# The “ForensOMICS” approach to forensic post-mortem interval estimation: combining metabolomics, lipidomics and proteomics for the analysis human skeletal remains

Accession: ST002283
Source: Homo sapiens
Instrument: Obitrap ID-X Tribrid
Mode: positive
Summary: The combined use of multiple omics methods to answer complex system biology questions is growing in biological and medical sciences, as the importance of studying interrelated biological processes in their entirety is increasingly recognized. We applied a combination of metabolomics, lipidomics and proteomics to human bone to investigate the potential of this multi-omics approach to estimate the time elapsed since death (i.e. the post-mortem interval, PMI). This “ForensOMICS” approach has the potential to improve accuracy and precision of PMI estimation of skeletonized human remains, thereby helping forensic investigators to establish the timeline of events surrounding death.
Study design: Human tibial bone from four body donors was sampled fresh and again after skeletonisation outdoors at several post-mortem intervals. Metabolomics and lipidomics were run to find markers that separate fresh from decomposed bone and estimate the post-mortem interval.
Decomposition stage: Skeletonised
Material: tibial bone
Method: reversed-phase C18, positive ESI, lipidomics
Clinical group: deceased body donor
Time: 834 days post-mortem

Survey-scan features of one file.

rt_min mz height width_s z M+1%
13.87 908.860 4.2e6 6 1 43
14.32 908.864 2.3e6 5 1 66
14.56 876.801 2.4e6 2 1 52
14.56 904.831 1.8e6 2 - -
14.56 902.817 1.6e6 2 1 76
14.56 878.814 1.3e6 2 - -
14.58 708.739 3.3e6 6 1 57
14.60 682.723 4.5e6 5 - -
14.63 683.727 2.4e6 5 - -
14.66 876.801 1.8e6 7 - -
14.66 902.817 1.4e6 3 1 62
14.73 877.805 1.1e6 7 1 70
14.73 904.831 1.0e6 3 1 57
14.81 876.801 1.9e7 2 1 67
14.81 902.817 1.4e7 2 1 58
14.81 526.432 1.2e7 2 1 31
14.81 904.831 1.1e7 2 1 56
14.81 570.458 1.0e7 2 1 32
14.81 614.484 9.6e6 2 1 28
14.81 658.511 7.6e6 2 1 34
14.81 512.416 6.5e6 2 1 35
14.81 556.442 6.1e6 2 1 33
14.81 702.537 5.5e6 2 1 37
14.81 600.469 5.4e6 2 1 37
14.81 468.390 5.3e6 2 1 28
14.81 850.786 4.8e6 3 - -
14.81 424.364 4.4e6 2 - -
14.81 644.495 4.3e6 2 1 37
14.81 746.563 4.3e6 2 1 30
14.81 688.521 3.4e6 2 1 33
14.81 790.589 3.2e6 2 1 28
14.81 394.354 3.2e6 2 1 18
14.81 377.327 3.0e6 2 1 17
14.81 584.474 2.9e6 2 1 23
14.81 540.448 2.7e6 2 1 24
14.81 628.500 2.4e6 2 1 24
14.81 852.799 2.3e6 3 - -
14.81 732.548 2.3e6 2 1 46
14.81 834.615 2.1e6 2 1 27
14.81 540.411 2.0e6 2 1 29
14.81 776.573 1.7e6 2 1 22
14.81 380.338 1.7e6 2 1 22
14.81 439.383 1.7e6 2 1 14
14.81 584.437 1.6e6 2 1 33
14.81 824.770 1.5e6 3 - -
14.81 904.693 1.5e6 2 1 58
14.81 363.311 1.5e6 2 1 21
14.81 778.047 1.5e6 7 - -
14.81 1080.798 1.4e6 2 1 56
14.81 816.641 1.4e6 2 1 42
14.81 672.527 1.4e6 2 - -
14.81 860.667 1.4e6 2 1 46
14.81 388.255 1.4e6 2 - -
14.81 948.719 1.4e6 2 - -
14.81 1036.771 1.4e6 2 1 58
14.81 992.745 1.3e6 2 1 62
14.81 1124.824 1.2e6 2 1 65
14.81 920.688 1.2e6 2 - -
14.81 672.490 1.2e6 2 1 41
14.81 1096.792 1.2e6 2 1 52
14.81 572.433 1.1e6 3 - -
14.81 820.600 1.1e6 2 1 26
14.81 772.615 1.1e6 2 1 47
14.81 1052.766 1.0e6 2 1 66
14.81 843.583 1.0e6 2 - -
14.81 482.370 9.9e5 2 - -
14.89 876.802 8.7e6 2 1 61
14.89 902.818 5.5e6 3 1 62
14.89 904.831 4.9e6 3 1 58
14.89 850.786 2.3e6 3 - -
14.89 852.799 1.0e6 4 - -
14.93 876.802 3.1e6 3 - -
14.93 878.814 1.4e6 3 - -
